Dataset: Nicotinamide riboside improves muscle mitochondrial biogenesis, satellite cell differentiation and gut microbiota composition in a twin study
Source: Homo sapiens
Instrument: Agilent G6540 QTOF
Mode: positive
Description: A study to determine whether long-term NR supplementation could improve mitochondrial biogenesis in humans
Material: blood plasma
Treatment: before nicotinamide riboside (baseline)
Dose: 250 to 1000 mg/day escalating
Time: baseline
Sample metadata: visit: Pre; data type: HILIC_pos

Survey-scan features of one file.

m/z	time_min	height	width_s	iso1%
100.050	1.90	8.2e2	3	-
237.232	1.90	6.3e2	7	-
440.384	1.90	5.5e2	6	-
386.123	1.90	5.3e2	19	-
396.331	1.90	4.7e2	4	-
287.174	1.90	4.5e2	10	-
663.453	1.91	2.3e3	104	-
199.083	1.91	1.4e3	4	-
203.063	1.91	6.4e2	36	-
229.199	1.91	6.3e2	26	-
282.281	1.91	5.0e2	3	-
476.275	1.92	7.2e2	4	-
172.098	1.92	6.8e2	7	-
193.142	1.92	6.7e2	6	-
136.051	1.92	5.7e2	7	-
398.369	1.92	4.9e2	3	-
364.139	1.92	4.9e2	9	-
222.111	1.92	4.7e2	12	-
251.155	1.92	4.6e2	7	-
226.159	1.93	1.4e3	48	-
658.357	1.93	1.0e3	4	-
143.154	1.93	7.7e2	5	-
530.316	1.93	4.9e2	6	-
131.163	1.93	4.8e2	36	-
396.356	1.93	4.5e2	3	-
212.174	1.93	4.4e2	6	-
539.352	1.93	4.3e2	10	-
212.144	1.94	1.2e3	12	-
337.143	1.94	9.2e2	36	-
336.318	1.94	9.0e2	4	-
289.293	1.94	5.1e2	29	-
272.233	1.94	5.0e2	8	-
304.208	1.94	3.9e2	4	-
192.105	1.95	1.7e3	3	-
336.314	1.95	1.1e3	17	-
680.342	1.95	8.1e2	5	49
257.222	1.95	7.2e2	21	-
551.212	1.95	7.0e2	3	-
243.205	1.95	6.1e2	12	-
536.335	1.95	5.8e2	6	-
408.332	1.95	5.0e2	4	-
319.285	1.95	4.8e2	18	-
462.320	1.95	4.1e2	5	-
112.039	1.95	3.8e2	9	-
313.156	1.96	1.1e3	6	-
206.119	1.96	7.6e2	5	-
508.341	1.96	6.0e2	4	-
213.143	1.96	5.5e2	6	-
62.929	1.96	3.9e2	10	-
564.247	1.97	1.7e3	4	28
664.457	1.97	1.5e3	44	-
546.255	1.97	9.4e2	7	-
439.193	1.97	6.0e2	3	-
571.258	1.97	5.9e2	4	-
702.537	1.97	5.8e2	24	-
615.179	1.97	5.5e2	4	-
675.676	1.97	4.5e2	4	-
225.197	1.97	4.0e2	8	-
1051.578	1.98	2.2e3	4	76
570.256	1.98	9.2e2	5	-
235.121	1.98	8.9e2	4	-
206.116	1.98	7.3e2	4	-
1073.561	1.98	7.2e2	3	90
229.197	1.98	5.8e2	13	-
703.571	1.98	4.4e2	7	-
659.360	1.98	4.4e2	7	-
170.128	1.98	3.8e2	5	-
227.175	1.99	1.3e3	27	-
527.438	1.99	9.1e2	7	-
309.297	1.99	5.6e2	40	-
195.147	1.99	5.3e2	9	-
710.205	1.99	5.3e2	19	-
142.097	1.99	5.0e2	10	-
1027.579	2.00	2.0e3	4	50
174.124	2.00	1.5e3	4	-
454.374	2.00	4.6e2	3	-
1050.569	2.00	4.0e2	2	-
243.135	2.01	1.5e3	6	-
262.253	2.01	8.3e2	13	-
168.122	2.01	7.5e2	9	-
1025.562	2.01	5.7e2	2	71
147.055	2.01	5.3e2	6	-
591.178	2.01	5.0e2	6	-
340.353	2.01	4.6e2	9	-
547.259	2.01	4.4e2	5	-
1003.575	2.02	1.3e3	4	63
540.247	2.02	1.1e3	4	-
311.314	2.02	1.1e3	16	-
409.370	2.02	7.0e2	31	-
384.347	2.03	1.7e3	52	-
601.265	2.03	1.5e3	5	46
398.372	2.03	4.5e2	20	-
147.983	2.03	3.8e2	21	-
628.499	2.04	8.3e2	30	26
312.156	2.04	8.3e2	11	-
364.306	2.04	5.8e2	8	-
127.085	2.04	4.1e2	9	-
259.103	2.05	6.7e2	4	-
210.161	2.05	6.6e2	21	-
521.341	2.05	5.3e2	12	-
983.604	2.05	5.2e2	5	96
422.346	2.05	5.2e2	9	-
520.279	2.05	4.7e2	5	-
1005.585	2.05	4.7e2	5	65
334.306	2.05	3.9e2	10	-
515.412	2.05	3.9e2	13	-
395.356	2.06	1.6e3	38	-
186.113	2.06	1.2e3	4	-
128.071	2.06	6.2e2	4	-
981.588	2.06	5.6e2	5	90
157.134	2.06	4.7e2	14	-
352.321	2.06	4.7e2	12	-
484.407	2.06	3.8e2	8	-
181.133	2.07	6.8e2	13	-
961.621	2.07	6.0e2	3	-
358.206	2.07	6.0e2	4	-
195.184	2.07	5.3e2	14	-
193.142	2.07	3.9e2	7	-
301.138	2.08	1.3e3	3	-
378.177	2.08	1.3e3	5	-
59.060	2.08	5.0e2	14	-
290.283	2.08	4.5e2	13	-
304.076	2.09	1.3e3	7	-
522.258	2.09	1.2e3	9	-
296.161	2.09	9.8e2	5	-
147.077	2.09	9.3e2	4	-
129.066	2.09	6.6e2	5	-
518.267	2.09	6.2e2	5	-
112.050	2.09	5.9e2	4	-
180.102	2.09	5.8e2	6	-
959.607	2.09	5.6e2	4	58
136.075	2.09	4.9e2	3	-
234.097	2.09	4.0e2	12	-
247.108	2.11	1.1e3	4	-
266.223	2.11	1.0e3	7	-
300.202	2.11	5.8e2	13	-
169.132	2.11	5.0e2	4	-
197.127	2.11	4.7e2	9	-
148.043	2.12	1.2e3	8	-
126.066	2.12	1.0e3	4	-
213.197	2.12	5.6e2	33	-
243.208	2.12	5.1e2	7	-
172.097	2.12	4.4e2	12	-
139.123	2.13	1.4e3	9	-
425.368	2.13	6.6e2	10	-
136.049	2.13	5.1e2	3	-
408.332	2.13	4.9e2	9	-
710.203	2.13	4.9e2	4	-
290.105	2.13	4.1e2	15	-
223.216	2.13	3.9e2	28	-
656.312	2.14	8.8e2	4	-
333.301	2.14	8.7e2	11	-
665.461	2.14	4.1e2	15	-
359.124	2.15	8.3e2	16	-
312.157	2.15	5.7e2	10	-
708.495	2.15	5.1e2	20	-
349.249	2.15	4.7e2	5	-
277.199	2.15	4.5e2	7	-
298.115	2.16	2.1e3	4	17
516.247	2.16	1.2e3	4	-
166.073	2.16	8.4e2	4	-
977.557	2.16	8.2e2	4	50
454.373	2.16	7.1e2	7	-
468.309	2.16	6.7e2	6	-
280.239	2.16	3.9e2	13	-
357.687	2.17	1.9e3	4	61
955.577	2.17	1.5e3	4	52
242.221	2.17	9.0e2	8	-
337.143	2.17	8.7e2	9	38
378.324	2.17	8.0e2	22	-
109.076	2.17	7.3e2	7	-
333.145	2.17	7.1e2	4	-
231.171	2.17	5.3e2	6	-
209.163	2.17	5.0e2	10	-
288.225	2.17	3.9e2	9	-
351.329	2.18	8.9e2	7	-
272.232	2.18	7.3e2	10	-
214.183	2.18	6.1e2	9	-
282.276	2.18	5.4e2	4	-
314.178	2.18	5.3e2	5	-
239.152	2.18	4.3e2	5	-
498.399	2.18	4.0e2	15	-
484.412	2.18	4.0e2	9	-
697.339	2.19	2.3e3	4	41
356.207	2.19	8.8e2	4	37
199.130	2.19	6.8e2	12	-
931.577	2.19	6.7e2	2	-
251.154	2.19	5.5e2	4	-
243.205	2.19	5.5e2	15	-
289.293	2.19	4.8e2	16	-
158.964	2.19	4.5e2	7	-
208.169	2.19	4.1e2	9	-
245.187	2.20	2.1e3	4	-
144.103	2.20	8.7e2	6	-
679.510	2.20	6.9e2	13	51
492.251	2.20	5.2e2	5	-
89.060	2.20	4.4e2	12	-
319.283	2.20	4.4e2	3	-
675.675	2.20	4.0e2	25	-
227.173	2.21	9.9e2	5	-
